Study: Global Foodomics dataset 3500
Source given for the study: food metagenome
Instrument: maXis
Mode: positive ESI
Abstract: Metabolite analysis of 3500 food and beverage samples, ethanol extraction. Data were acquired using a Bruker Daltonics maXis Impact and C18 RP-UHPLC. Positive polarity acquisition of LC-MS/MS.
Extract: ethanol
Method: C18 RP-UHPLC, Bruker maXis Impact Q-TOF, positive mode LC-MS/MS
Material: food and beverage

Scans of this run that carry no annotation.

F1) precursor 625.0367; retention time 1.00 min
393.9713 24
413.9776 15
415.9724 14
455.9868 21
475.9935 26
477.9894 44
540.0060 118
558.0161 33
622.0288 999
623.0316 174

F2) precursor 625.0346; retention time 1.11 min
393.9705 24
413.9761 15
455.9891 22
475.9936 26
477.9894 44
540.0069 114
541.0092 17
558.0162 35
622.0287 999
623.0320 175

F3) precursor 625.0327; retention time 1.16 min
393.9714 23
413.9772 17
415.9730 16
455.9874 22
475.9948 23
477.9903 46
540.0061 116
558.0165 37
622.0288 999
623.0312 170

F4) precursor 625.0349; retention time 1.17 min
393.9713 27
413.9775 17
415.9731 17
455.9888 24
475.9939 26
477.9899 49
540.0067 116
558.0162 38
622.0287 999
623.0323 181

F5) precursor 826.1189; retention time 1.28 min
146.0604 35
188.0703 315
189.0731 70
203.0514 84
205.0962 135
539.9953 16
622.0264 999
623.0339 114
624.0314 31
644.0187 22

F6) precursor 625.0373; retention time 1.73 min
393.9708 23
415.9728 15
455.9885 22
475.9950 26
477.9907 43
540.0068 111
541.0100 15
558.0170 36
622.0287 999
623.0322 185

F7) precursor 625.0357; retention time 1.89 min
393.9708 21
413.9769 16
415.9730 17
455.9869 20
475.9936 24
477.9897 42
540.0058 103
558.0167 34
622.0289 999
623.0323 180

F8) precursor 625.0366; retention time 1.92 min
393.9714 24
415.9721 17
455.9869 23
475.9936 25
477.9906 45
540.0065 109
541.0090 13
558.0175 34
622.0291 999
623.0315 180

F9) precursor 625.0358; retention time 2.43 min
393.9720 25
413.9774 15
455.9880 23
475.9930 24
477.9899 44
540.0065 113
541.0094 15
558.0165 39
622.0287 999
623.0311 186

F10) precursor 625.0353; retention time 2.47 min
393.9716 27
415.9738 18
455.9884 20
475.9946 23
477.9901 48
540.0060 117
541.0103 17
558.0162 35
622.0289 999
623.0316 174

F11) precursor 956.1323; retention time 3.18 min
203.0548 46
335.1102 999
336.1163 187
337.1199 81
338.1345 26
644.0098 137
645.0066 32

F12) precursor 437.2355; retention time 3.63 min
86.0978 21
120.0808 17
129.1078 13
213.1275 16
435.1999 18
437.2346 999

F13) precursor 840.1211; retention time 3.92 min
219.1001 120
237.1055 56
485.1187 55
644.0098 999
645.0198 215

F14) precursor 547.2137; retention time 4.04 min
127.0380 31
129.1018 39
303.0494 235
545.2013 999
547.2143 771

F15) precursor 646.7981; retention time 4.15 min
457.2064 385
526.7537 440
527.2545 343
535.7614 999
536.2635 539
536.7656 198
565.7722 204
616.7878 434
617.2849 262
646.7977 533

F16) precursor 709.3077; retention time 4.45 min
354.1344 59
355.1318 86
367.1292 179
368.1314 75
488.1827 93
520.2082 999
521.2121 457
522.2102 76
552.2354 604
553.2404 117

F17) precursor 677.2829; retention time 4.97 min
204.0660 191
259.1082 141
301.1180 819
302.1204 296
309.1267 54
319.1301 999
320.1358 185
337.1439 65
492.8433 72

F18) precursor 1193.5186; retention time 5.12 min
405.1014 57
407.1145 49
449.0883 147
451.1048 304
452.1087 60
765.4032 141
766.4031 50
767.4233 68
1149.5322 70
1193.5176 999

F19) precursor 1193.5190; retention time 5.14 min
449.0910 196
451.1090 234
452.1080 65
765.4066 130
766.4091 52
767.4044 64
783.4120 61
1047.4734 53
1149.5465 71
1193.5179 999

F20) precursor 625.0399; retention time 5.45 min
393.9708 25
415.9730 18
455.9877 22
475.9958 21
477.9895 41
540.0061 113
541.0081 18
558.0168 35
622.0286 999
623.0315 178

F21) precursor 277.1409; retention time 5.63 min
105.0711 81
119.0865 59
171.0372 63
173.0508 160
201.0465 999
202.0513 115
219.0566 354
220.0555 41
277.1407 112

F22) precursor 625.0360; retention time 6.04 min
393.9712 25
415.9732 17
455.9882 21
475.9939 22
477.9899 40
540.0065 102
541.0107 15
558.0168 36
622.0284 999
623.0315 181

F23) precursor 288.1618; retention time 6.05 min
86.0974 38
106.0881 23
112.0764 46
117.0705 23
135.0437 999
136.0494 87
138.0904 241
152.1055 52
288.1595 368

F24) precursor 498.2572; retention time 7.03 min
86.0966 23
104.1071 252
124.9990 48
184.0732 999
185.0760 55
258.1096 34
313.2741 35
437.2037 26
478.3312 59
496.3403 198

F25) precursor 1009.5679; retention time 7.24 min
135.0037 40
1005.5439 52
1007.5583 40
1009.5731 999

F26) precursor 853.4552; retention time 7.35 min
335.2560 62
681.3413 56
682.3392 34
791.4518 29
853.4577 999

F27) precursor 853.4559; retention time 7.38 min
335.2537 58
421.2306 110
422.2375 59
517.3882 53
575.2374 62
681.3407 99
853.4554 999

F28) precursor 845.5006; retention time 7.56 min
535.2855 59
536.2870 47
551.2893 109
843.4956 74
845.5037 999

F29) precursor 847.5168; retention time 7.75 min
184.0696 19
335.2575 19
351.2152 34
519.2941 63
520.3008 25
570.2925 16
844.4861 66
845.5016 116
847.5191 999

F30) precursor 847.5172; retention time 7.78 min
184.0751 14
335.2617 18
351.2148 35
375.2495 13
519.2968 101
520.2983 29
521.2985 19
569.2930 36
845.4993 99
847.5165 999
